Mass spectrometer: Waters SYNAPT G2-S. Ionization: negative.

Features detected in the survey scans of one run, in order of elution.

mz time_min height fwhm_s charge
936.586 12.16 3.0e2 15 -
894.484 12.16 2.6e2 13 -
805.559 12.18 1.7e3 8 1
760.521 12.18 1.6e3 10 -
649.461 12.18 1.4e3 14 1
839.561 12.18 1.3e3 9 1
770.565 12.18 1.3e3 12 -
707.485 12.18 1.1e3 8 1
752.518 12.18 1.1e3 9 1
726.505 12.18 1.0e3 12 -
892.470 12.18 1.0e3 14 -
806.530 12.18 9.4e2 16 1
732.524 12.18 9.0e2 11 1
600.203 12.18 9.0e2 14 1
837.546 12.18 8.9e2 10 -
706.509 12.18 8.6e2 12 -
901.563 12.18 8.3e2 11 -
279.233 12.18 7.6e2 11 -
896.561 12.18 7.5e2 16 1
758.600 12.18 6.8e2 10 -
782.560 12.18 5.7e2 7 -
452.278 12.18 5.1e2 12 -
864.569 12.18 5.0e2 20 -
910.585 12.18 4.9e2 5 1
778.512 12.18 4.8e2 5 -
874.558 12.18 4.5e2 9 -
823.548 12.18 4.4e2 10 -
870.517 12.18 4.2e2 18 -
520.375 12.18 3.8e2 11 -
702.510 12.18 3.7e2 11 -
784.621 12.18 3.5e2 15 -
800.563 12.18 3.0e2 12 -
114.934 12.18 2.9e2 15 -
295.158 12.18 2.8e2 13 -
674.478 12.18 2.6e2 7 -
922.579 12.18 2.5e2 10 -
135.895 12.18 2.4e2 17 -
804.549 12.19 1.5e3 10 -
830.513 12.19 1.1e3 11 1
862.552 12.19 1.1e3 8 1
690.507 12.19 9.8e2 10 1
719.522 12.19 9.7e2 7 1
864.473 12.19 9.3e2 10 -
872.534 12.19 8.9e2 7 -
815.488 12.19 8.7e2 8 -
814.528 12.19 8.6e2 7 -
701.519 12.19 8.4e2 6 -
832.525 12.19 8.1e2 9 -
776.517 12.19 7.8e2 9 -
777.523 12.19 7.5e2 10 -
841.498 12.19 7.2e2 10 1
831.567 12.19 7.0e2 10 -
793.505 12.19 6.8e2 15 -
828.501 12.19 6.2e2 11 -
815.549 12.19 6.1e2 5 -
814.553 12.19 6.0e2 10 -
806.492 12.19 5.7e2 8 -
694.473 12.19 5.6e2 15 -
327.232 12.19 5.3e2 12 -
869.529 12.19 5.2e2 15 -
820.575 12.19 5.0e2 13 -
307.196 12.19 4.9e2 14 -
778.499 12.19 4.6e2 11 -
844.529 12.19 4.2e2 8 -
553.313 12.19 3.9e2 12 -
422.229 12.19 3.8e2 11 -
862.501 12.19 3.8e2 8 -
726.544 12.19 3.8e2 9 -
754.534 12.19 3.6e2 13 -
677.473 12.19 3.6e2 20 -
804.517 12.19 3.5e2 13 -
882.583 12.19 3.5e2 7 -
483.273 12.19 3.4e2 18 -
767.485 12.19 3.4e2 19 -
845.469 12.19 3.3e2 28 -
235.101 12.19 3.3e2 11 -
870.550 12.19 3.2e2 15 -
867.557 12.19 3.1e2 14 -
899.533 12.19 2.9e2 14 -
883.527 12.19 2.7e2 15 -
842.558 12.19 2.7e2 17 -
980.619 12.19 2.6e2 18 -
928.580 12.21 1.5e3 9 1
821.531 12.21 1.2e3 11 1
761.474 12.21 1.1e3 16 -
816.541 12.21 1.1e3 9 -
756.518 12.21 1.0e3 13 1
820.519 12.21 9.0e2 9 -
672.496 12.21 8.6e2 9 -
838.430 12.21 8.5e2 6 -
798.435 12.21 8.4e2 20 -
688.489 12.21 8.2e2 7 1
136.892 12.21 7.5e2 15 -
759.516 12.21 7.4e2 13 -
832.578 12.21 7.2e2 8 1
874.471 12.21 7.0e2 14 -
844.505 12.21 6.8e2 17 -
831.590 12.21 6.7e2 7 -
789.555 12.21 6.4e2 9 -
592.440 12.21 6.2e2 4 -
